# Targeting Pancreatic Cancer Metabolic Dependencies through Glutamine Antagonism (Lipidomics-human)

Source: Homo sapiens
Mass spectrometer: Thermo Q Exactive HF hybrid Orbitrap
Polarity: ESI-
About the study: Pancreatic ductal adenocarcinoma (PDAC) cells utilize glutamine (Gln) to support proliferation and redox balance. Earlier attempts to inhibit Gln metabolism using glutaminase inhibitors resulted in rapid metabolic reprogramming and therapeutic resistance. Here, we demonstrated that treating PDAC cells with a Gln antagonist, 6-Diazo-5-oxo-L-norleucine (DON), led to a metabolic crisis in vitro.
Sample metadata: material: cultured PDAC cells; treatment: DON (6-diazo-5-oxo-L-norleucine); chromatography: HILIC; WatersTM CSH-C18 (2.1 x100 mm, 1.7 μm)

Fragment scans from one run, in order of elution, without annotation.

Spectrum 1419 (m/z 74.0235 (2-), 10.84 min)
74.023:100 77.772:13 77.746:11 77.783:7 77.752:6 77.779:6 77.768:5 77.738:5 77.760:4 77.725:4 77.796:3 53.176:3 77.790:3 77.730:3 90.762:3 55.284:2 77.808:2 77.763:2

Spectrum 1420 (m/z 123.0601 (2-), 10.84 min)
77.027:100 121.522:72 75.012:65 77.748:62 121.473:55 121.501:49 77.768:40 77.774:33 121.544:33 77.734:29 121.456:27 121.512:25 77.763:25 77.779:25 77.726:22 121.483:21 77.784:20 77.743:20 121.489:19 77.716:19 123.060:18 93.487:15 121.448:15 77.758:13 133.982:12 58.620:12 59.281:11 144.819:11 51.558:10

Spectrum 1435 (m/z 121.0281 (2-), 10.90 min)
77.769:100 77.746:91 121.028:76 77.781:63 77.737:38 77.732:31 77.757:28 77.723:27 137.010:21 86.973:19 77.788:18 95.310:17 54.005:17 58.494:15 81.405:15 98.048:15 91.020:14

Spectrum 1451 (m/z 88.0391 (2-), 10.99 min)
88.039:100 77.773:26 77.751:21 77.760:13 77.768:11 77.779:10 77.746:9 77.737:9 77.784:9 77.727:7 77.742:5 89.557:5

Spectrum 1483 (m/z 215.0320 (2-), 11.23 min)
121.521:100 121.479:98 77.749:82 77.771:79 121.498:78 213.241:51 77.734:44 121.468:40 121.545:35 77.778:35 121.513:35 77.783:34 77.766:33 121.458:32 121.449:31 77.739:31 121.536:30 77.759:29 77.744:28 77.714:19 77.724:17 162.540:16 50.612:16 75.751:14

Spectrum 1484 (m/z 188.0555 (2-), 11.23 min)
128.034:100 102.055:80 144.065:40 188.055:39 121.476:35 121.523:31 77.747:30 121.496:28 170.045:27 77.772:27 59.013:21 100.075:17 77.737:13 121.455:12 121.507:12 77.758:11 77.785:11 77.780:9 121.531:9 121.547:8 77.775:8 144.054:8 126.055:7 146.045:7 77.733:6 58.028:6 65.218:6 77.753:6 179.356:5 193.878:5 96.652:5 80.838:5 125.721:5 69.763:5 114.034:5 77.722:5

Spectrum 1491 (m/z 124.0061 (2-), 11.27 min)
79.956:100 124.006:71

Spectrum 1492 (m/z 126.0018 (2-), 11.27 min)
81.952:100 126.002:68 81.960:16 121.478:14 77.771:13 121.500:9 121.516:8 77.746:8 121.527:8 121.455:8 121.543:7 77.780:6 77.735:6 77.751:6 77.785:5 108.975:5 77.724:4 77.740:4 93.478:3 52.028:2 53.229:2 105.342:2

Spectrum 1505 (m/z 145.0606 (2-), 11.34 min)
127.050:100 145.060:86 84.044:44 128.034:42 121.478:42 77.749:37 121.499:33 77.782:30 121.526:26 109.039:25 77.737:25 77.768:25 121.543:21 121.455:21 74.023:21 121.515:15 101.071:15 77.774:15 77.726:13 121.507:12 121.433:11 124.636:9 125.034:8 128.151:7 72.008:7 84.082:6

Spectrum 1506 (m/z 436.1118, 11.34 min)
124.006:100 79.956:22 349.667:6 344.153:5 274.102:5 268.886:5 268.852:5

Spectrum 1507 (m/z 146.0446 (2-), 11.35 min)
102.055:100 128.034:41 121.524:24 77.771:23 77.749:22 121.480:20 146.044:19 121.500:19 121.451:14 77.734:12 77.724:10 77.784:10 77.739:10 121.470:9 121.431:9 121.548:8 121.513:7 121.532:6 121.411:5 99.402:5 121.460:5 77.759:5 77.805:4 59.200:4 61.952:4

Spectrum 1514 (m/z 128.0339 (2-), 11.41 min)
128.034:100 121.518:45 121.473:40 77.769:37 77.782:31 77.746:30 121.544:26 77.736:25 121.454:25 121.504:18 121.494:17 77.751:17 121.534:15 121.484:15 77.777:15 77.726:11 77.765:8 144.055:8 93.481:8 50.926:6

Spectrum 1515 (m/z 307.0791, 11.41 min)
307.079:100 143.045:56 144.048:37 273.091:36 128.034:34 255.081:27 129.037:25 211.091:25 160.006:18 180.048:16 177.795:11 179.992:10 150.936:9

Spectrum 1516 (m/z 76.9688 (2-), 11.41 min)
76.969:100 94.979:24 59.966:4 93.489:1 58.301:1 54.532:1 89.081:1 82.267:1 74.218:1 55.577:1 50.544:1

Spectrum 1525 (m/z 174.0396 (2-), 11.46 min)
88.039:100 130.050:34 174.040:33 58.029:26 114.018:18 115.002:15 59.013:13 121.522:7 71.012:7 77.771:6 112.039:6 156.029:6 121.474:5 77.747:5 96.992:4 121.495:4 77.736:3 121.454:3 77.758:2 77.784:2 70.028:2

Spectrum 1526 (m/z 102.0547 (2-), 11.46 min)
102.055:100 77.748:45 77.772:37 77.738:25 77.754:18 77.764:18 77.785:17 77.759:16 77.777:14 93.486:11 70.739:9 69.850:8 67.487:8 75.243:8 89.209:8 67.606:7 65.813:7

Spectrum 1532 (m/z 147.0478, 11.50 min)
103.058:100 129.038:52 147.048:36 102.055:31 85.873:5

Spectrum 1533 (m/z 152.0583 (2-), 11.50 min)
107.065:100 134.048:56 152.058:47 121.523:14 121.482:10 77.774:9 121.499:8 77.738:8 121.453:6 77.747:6 121.546:6 77.752:5 121.536:4 77.785:4 77.793:3 121.514:3 77.777:3 77.788:3 77.780:3 77.768:3 121.462:2 121.434:2 52.837:2 90.909:2

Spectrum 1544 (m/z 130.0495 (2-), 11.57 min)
88.039:100 58.029:81 121.522:46 77.770:33 77.750:30 121.474:30 121.502:29 121.545:24 77.781:24 77.736:22 121.458:21 77.786:12 77.728:12 130.049:11 121.484:10 77.776:10 121.432:9 77.815:8 77.793:7 121.492:7 77.805:7 67.319:7 91.645:7 59.926:6 51.080:6

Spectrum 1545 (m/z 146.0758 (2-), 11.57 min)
102.055:100 128.034:41 77.772:5 121.520:5 77.749:4 121.475:4 121.455:3 121.545:3 77.739:3 121.506:2 121.496:2 77.785:2

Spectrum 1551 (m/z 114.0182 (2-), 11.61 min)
71.013:100 121.523:71 77.750:48 121.475:48 121.497:48 77.783:43 77.769:41 72.008:36 77.739:28 77.761:23 77.775:21 121.454:20 121.485:20 121.508:20 77.792:18 77.728:17 121.550:16 121.542:15 121.432:14 93.483:14 63.411:12 103.751:11 99.254:11 103.648:10 75.566:10 85.463:10 133.389:10 77.756:9 60.474:9

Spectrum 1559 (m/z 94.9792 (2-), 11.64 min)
76.969:100 94.979:36

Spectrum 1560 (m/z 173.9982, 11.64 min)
88.039:100 130.050:35 58.029:28 114.018:20 115.002:16 59.013:15 156.029:8 71.013:7 112.039:7 96.992:4 70.029:2

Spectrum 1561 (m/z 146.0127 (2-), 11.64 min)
102.055:100 128.034:42 121.527:4 77.751:4 77.774:4 121.484:3 121.502:3

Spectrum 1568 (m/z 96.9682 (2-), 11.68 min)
78.958:100 96.968:12 77.770:6 114.937:3 77.784:3 77.746:3 77.735:3

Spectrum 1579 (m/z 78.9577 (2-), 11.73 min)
78.958:100 63.711:1 72.463:1 76.218:1 87.917:1 51.684:1

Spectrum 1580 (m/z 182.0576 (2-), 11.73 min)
78.958:100 182.058:7 121.477:5 77.749:4 96.968:4 121.525:4 121.504:3 77.768:3 95.961:3 77.774:2 77.736:2 77.785:2

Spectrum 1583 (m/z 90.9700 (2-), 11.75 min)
74.990:100 93.000:67 90.970:42 59.966:16 77.770:10 77.750:9 75.961:7 77.782:6 77.777:5 77.735:5 77.726:4 77.745:4 77.766:3 77.717:3 77.722:2 77.756:2 77.731:2

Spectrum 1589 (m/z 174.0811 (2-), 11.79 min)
88.039:100 130.050:35 58.029:32 114.018:19 115.002:17 59.013:15 112.039:8 156.029:7 71.013:7 96.992:5 121.482:3 77.772:3 70.028:3 121.518:2

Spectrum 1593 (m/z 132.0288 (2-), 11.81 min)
88.039:100 132.029:31 115.002:21 71.013:17 121.477:7 121.525:6 77.770:5 114.018:4 121.505:4 77.751:4 77.738:4 72.008:3 121.545:3 77.745:3 121.515:3 121.452:3 77.759:2

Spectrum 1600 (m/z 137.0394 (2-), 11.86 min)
92.046:100 119.016:24 137.040:23 121.478:20 121.522:19 74.023:16 77.747:11 121.502:11 77.784:10 121.454:10 77.769:9 77.774:7 77.740:6 121.539:6 77.794:5 77.735:5 77.752:5 77.727:5 121.493:5 77.723:4 119.029:4 75.011:4 77.755:4 93.666:4 87.602:3 77.779:3 119.025:3 77.759:3 58.792:3 77.195:3 51.721:3 78.957:3 159.182:3 57.155:3 81.420:3

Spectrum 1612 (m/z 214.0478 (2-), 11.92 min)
78.958:100 214.048:85 140.011:71 152.995:20 121.517:11 77.744:8 121.467:7 77.770:6 77.764:6 77.779:5 77.732:5 121.485:5 121.479:5 121.491:5 121.456:4 121.535:4 77.774:4 77.738:3 77.749:3 121.446:3 77.757:3 77.753:3 121.508:3 77.788:3 77.721:3 121.422:2

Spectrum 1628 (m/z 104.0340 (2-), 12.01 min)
74.024:100 72.008:56 104.034:28 77.771:15 121.522:15 121.475:14 77.747:12 121.495:9 77.737:8 77.784:8 121.455:7 121.547:6 77.726:4 77.758:4 121.434:3 93.484:3 121.538:3 87.230:3 93.491:2 121.465:2 55.503:2

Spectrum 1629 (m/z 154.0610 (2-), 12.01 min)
154.061:100 93.045:40 137.034:31 110.071:11 121.477:9 77.748:6 80.037:6 81.045:6 77.781:6 121.498:6 136.050:5 72.008:5 108.056:5 67.029:5 77.738:5 121.541:4 121.456:4 121.525:4 77.768:4 121.515:3 109.039:3 71.012:3 77.726:2 77.760:2 77.773:2 121.434:2 118.040:2 77.776:2 165.416:1 135.440:1 50.021:1 80.447:1 145.543:1 174.297:1 77.805:1 66.174:1

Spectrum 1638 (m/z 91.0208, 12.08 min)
74.990:100 59.966:9 91.021:9 77.748:8 77.783:7 77.774:7 77.737:5 77.753:4 75.961:4 77.765:3 77.788:3 77.760:2 77.798:2

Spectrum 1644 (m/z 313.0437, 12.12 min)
96.968:100 78.958:69 313.044:39 138.979:21 101.034:3 211.190:3 143.045:3 215.066:2

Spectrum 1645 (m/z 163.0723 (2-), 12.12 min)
163.073:100 100.055:38 145.049:30 118.079:11 121.527:9 121.496:9 121.471:9 77.774:9 77.783:8 121.507:8 77.745:8 121.482:7 121.545:7 87.052:7 145.062:6 72.033:6 121.516:6 77.768:6 75.012:5 77.738:5 116.063:5 77.751:5 121.457:4 77.726:4 77.758:4 77.764:4 77.793:3 86.044:3 86.972:3 116.051:3 121.433:3 59.283:3 93.486:3 65.226:3 127.637:3

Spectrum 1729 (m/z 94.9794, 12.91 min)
76.969:100 94.979:37 77.772:2

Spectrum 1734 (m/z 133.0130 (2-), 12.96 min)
115.002:100 71.013:70 133.013:21 77.772:20 121.504:18 77.748:18 72.992:17 121.483:16 77.738:14 121.518:13 77.785:13 121.535:10 89.023:10 121.472:9 121.543:9 121.462:8 121.453:8 121.528:8 77.780:8 77.767:7 93.485:6 77.759:5 77.801:5 77.727:5 111.814:4 94.546:4 148.542:4 123.838:4 72.019:4 96.111:4 103.510:4 110.938:3

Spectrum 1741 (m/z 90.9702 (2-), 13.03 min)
74.990:100 93.000:69 90.970:63 59.966:15 77.770:9 77.749:9 75.961:6 77.766:5 77.782:4 77.758:4 77.734:4 77.743:3 77.778:3 77.724:3 77.790:2
